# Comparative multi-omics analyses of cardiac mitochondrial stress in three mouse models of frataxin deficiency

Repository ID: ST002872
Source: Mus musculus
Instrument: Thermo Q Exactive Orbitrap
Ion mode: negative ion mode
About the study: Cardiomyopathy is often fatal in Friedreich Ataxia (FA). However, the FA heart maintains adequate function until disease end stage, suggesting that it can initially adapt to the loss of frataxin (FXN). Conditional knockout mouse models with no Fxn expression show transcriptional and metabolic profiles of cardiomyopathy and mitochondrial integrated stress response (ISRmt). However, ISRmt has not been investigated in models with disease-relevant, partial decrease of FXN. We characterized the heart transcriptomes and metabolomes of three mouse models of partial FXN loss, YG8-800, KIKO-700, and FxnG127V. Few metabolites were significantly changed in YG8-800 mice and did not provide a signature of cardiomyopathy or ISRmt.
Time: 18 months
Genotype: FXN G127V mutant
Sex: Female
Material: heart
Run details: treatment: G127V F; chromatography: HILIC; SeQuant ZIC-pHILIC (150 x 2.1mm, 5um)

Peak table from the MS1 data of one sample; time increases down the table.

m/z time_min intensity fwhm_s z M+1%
365.031 6.59 5.3e4 19 - -
132.982 6.59 4.7e4 80 - -
170.833 6.59 4.5e4 23 - -
441.017 6.59 3.7e4 22 - -
172.830 6.59 2.7e4 23 - -
263.012 6.59 2.2e4 16 - -
226.083 6.59 1.8e4 14 - -
141.022 6.59 1.8e4 5 - -
300.009 6.59 1.8e4 24 - -
381.009 6.61 7.1e4 23 - -
256.996 6.61 3.5e4 22 - -
246.981 6.61 2.3e4 25 - -
356.965 6.61 2.2e4 17 - -
523.020 6.61 2.0e4 18 - -
338.998 6.61 1.9e4 21 - -
228.064 6.61 1.8e4 10 - -
447.035 6.61 1.7e4 19 - -
191.010 6.61 1.6e4 22 - -
97.041 6.61 1.5e4 17 - -
417.322 6.61 1.5e4 21 - -
130.060 6.61 1.2e4 17 - -
463.012 6.63 2.7e4 19 - -
172.098 6.63 2.3e4 162 - -
125.900 6.63 2.2e4 23 - -
258.984 6.63 2.0e4 22 - -
301.980 6.63 1.8e4 17 - -
141.067 6.63 1.3e4 21 - -
107.956 6.63 1.2e4 9 - -
305.023 6.66 2.4e4 33 - -
456.995 6.66 2.4e4 27 - -
141.023 6.66 1.9e4 10 - -
108.974 6.66 1.6e4 50 - -
119.031 6.66 1.3e4 33 - -
112.048 6.66 1.3e4 13 - -
83.014 6.68 1.3e4 18 - -
286.003 6.68 1.2e4 13 - -
168.836 6.72 3.4e4 23 - -
145.041 6.72 1.6e4 95 - -
186.041 6.72 1.5e4 41 - -
136.015 6.74 2.2e4 60 - -
234.033 6.74 2.1e4 37 - -
177.048 6.74 2.1e4 64 - -
119.039 6.74 1.9e4 37 - -
197.045 6.74 1.6e4 36 - -
276.958 6.74 1.3e4 13 - -
320.171 6.74 1.3e4 12 - -
340.987 6.74 1.2e4 13 - -
99.006 6.76 8.9e4 100 - -
322.061 6.76 5.0e4 12 - -
404.064 6.76 3.0e4 13 - -
388.086 6.76 2.2e4 13 - -
191.035 6.76 2.2e4 116 - -
204.970 6.76 1.6e4 18 - -
170.082 6.76 1.6e4 51 - -
185.155 6.76 1.2e4 17 - -
222.030 6.78 2.1e4 12 - -
162.077 6.78 1.7e4 106 - -
150.948 6.78 1.6e4 15 - -
154.993 6.78 1.4e4 12 - -
209.057 6.78 1.2e4 14 - -
246.075 6.81 6.9e4 15 - -
306.083 6.81 4.2e4 13 - -
193.062 6.81 1.7e4 68 - -
277.144 6.81 1.5e4 124 - -
131.054 6.81 1.4e4 13 - -
254.015 6.83 8.4e4 19 - -
249.049 6.83 3.3e4 13 - -
103.004 6.83 2.5e4 61 - -
102.028 6.83 2.3e4 157 - -
175.051 6.83 2.1e4 155 - -
101.981 6.83 1.6e4 22 - -
269.026 6.83 1.4e4 13 - -
140.072 6.83 1.3e4 30 - -
112.012 6.83 1.2e4 28 - -
181.051 6.85 1.6e4 64 - -
135.056 6.85 1.2e4 29 - -
106.041 6.85 1.2e4 11 - -
242.007 6.87 2.2e4 30 - -
141.023 6.87 2.1e4 10 - -
112.056 6.87 1.5e4 62 - -
151.021 6.87 1.3e4 8 - -
152.002 6.87 1.2e4 9 - -
89.027 6.87 1.2e4 14 - -
201.088 6.89 3.8e4 14 - -
155.010 6.89 1.7e4 102 - -
130.081 6.91 3.0e4 15 - -
163.018 6.91 2.8e4 10 - -
183.077 6.91 1.8e4 35 - -
127.034 6.91 1.3e4 36 - -
154.037 6.93 2.5e4 18 - -
404.141 6.93 2.4e4 14 - -
338.088 6.93 2.2e4 5 - -
187.061 6.93 1.7e4 13 - -
144.981 6.93 1.7e4 20 - -
360.097 6.93 1.7e4 13 - -
186.077 6.93 1.6e4 25 - -
125.047 6.93 1.5e4 6 - -
169.098 6.95 9.7e4 13 - -
175.061 6.95 1.8e4 15 - -
220.119 6.95 1.7e4 8 - -
269.212 6.95 1.5e4 19 - -
166.062 6.95 1.5e4 36 - -
486.144 6.95 1.4e4 6 - -
130.082 6.97 5.6e4 14 - -
239.067 6.97 3.6e4 15 - -
668.361 6.97 2.9e4 8 - -
94.981 6.97 2.0e4 24 - -
164.002 6.97 1.8e4 5 - -
179.014 6.97 1.7e4 32 - -
670.340 6.97 1.7e4 8 - -
151.008 6.97 1.5e4 18 - -
152.071 6.97 1.5e4 50 - -
218.140 6.99 1.1e5 14 - -
344.132 6.99 7.7e4 18 - -
213.124 6.99 5.2e4 18 - -
272.099 6.99 4.3e4 14 - -
420.119 6.99 3.9e4 18 - -
131.084 6.99 2.7e4 11 - -
163.072 6.99 2.6e4 10 - -
134.074 6.99 2.5e4 11 - -
188.093 6.99 2.3e4 15 - -
465.245 6.99 2.1e4 10 - -
142.997 6.99 1.7e4 43 - -
206.046 6.99 1.4e4 92 - -
97.041 6.99 1.2e4 16 - -
199.049 7.02 9.9e4 11 - -
212.090 7.02 9.8e4 14 - -
223.093 7.02 6.1e4 14 - -
137.987 7.02 5.9e4 20 - -
138.031 7.02 5.5e4 91 - -
160.061 7.02 5.2e4 14 - -
325.107 7.02 4.6e4 13 - -
201.046 7.02 3.3e4 11 - -
145.062 7.02 2.4e4 20 - -
547.248 7.02 2.0e4 10 - -
91.040 7.02 1.9e4 12 - -
128.031 7.02 1.8e4 28 - -
263.111 7.02 1.7e4 9 - -
284.111 7.02 1.5e4 13 - -
226.068 7.02 1.5e4 5 - -
320.088 7.02 1.5e4 15 - -
83.014 7.02 1.4e4 10 - -
144.103 7.02 1.3e4 8 - -
199.134 7.02 1.3e4 29 - -
426.136 7.02 1.3e4 13 - -
184.098 7.04 8.3e4 10 - -
110.976 7.04 5.9e4 17 - -
112.988 7.04 3.3e4 102 - -
239.140 7.04 2.6e4 35 - -
203.112 7.04 2.4e4 14 - -
125.900 7.04 2.1e4 15 - -
185.045 7.04 1.7e4 17 - -
115.023 7.04 1.6e4 96 - -
198.077 7.04 1.3e4 21 - -
293.176 7.04 1.3e4 9 - -
138.028 7.04 1.2e4 14 - -
130.092 7.06 5.6e4 14 - -
288.077 7.06 5.2e4 15 - -
130.091 7.06 4.6e4 14 - -
165.055 7.06 2.2e4 152 - -
128.040 7.06 2.2e4 74 - -
151.007 7.06 2.0e4 11 - -
217.035 7.06 1.4e4 9 - -
188.046 7.06 1.3e4 13 - -
146.013 7.08 1.5e4 63 - -
88.012 7.08 1.5e4 30 - -
370.079 7.08 1.5e4 10 - -
122.072 7.08 1.4e4 38 - -
241.035 7.08 1.4e4 19 - -
131.054 7.08 1.4e4 12 - -
106.041 7.08 1.2e4 10 - -
236.992 7.08 1.2e4 9 - -
470.189 7.10 8.2e4 9 1 18
173.118 7.10 1.6e4 25 - -
552.192 7.12 3.9e4 9 - -
114.030 7.12 2.2e4 107 - -
119.030 7.12 1.9e4 144 - -
256.996 7.12 1.6e4 9 - -
417.322 7.12 1.6e4 10 - -
216.992 7.12 1.4e4 15 - -
185.057 7.14 1.9e4 56 - -
176.057 7.14 1.8e4 24 - -
127.034 7.14 1.6e4 12 - -
281.249 7.14 1.4e4 21 - -
112.048 7.14 1.4e4 20 - -
119.031 7.14 1.3e4 21 - -
300.106 7.16 6.3e4 16 - -
491.088 7.16 2.3e4 17 - -
187.015 7.16 1.2e4 10 - -
633.122 7.18 4.0e4 15 - -
507.065 7.18 3.7e4 19 - -
152.038 7.18 2.5e4 14 - -
365.050 7.18 2.2e4 15 - -
186.041 7.18 1.5e4 22 - -
268.070 7.20 1.0e5 15 - -
267.088 7.20 5.0e4 14 - -
267.062 7.20 4.6e4 15 - -
384.153 7.20 4.1e4 11 - -
303.081 7.20 3.5e4 12 - -
267.054 7.20 2.3e4 10 - -
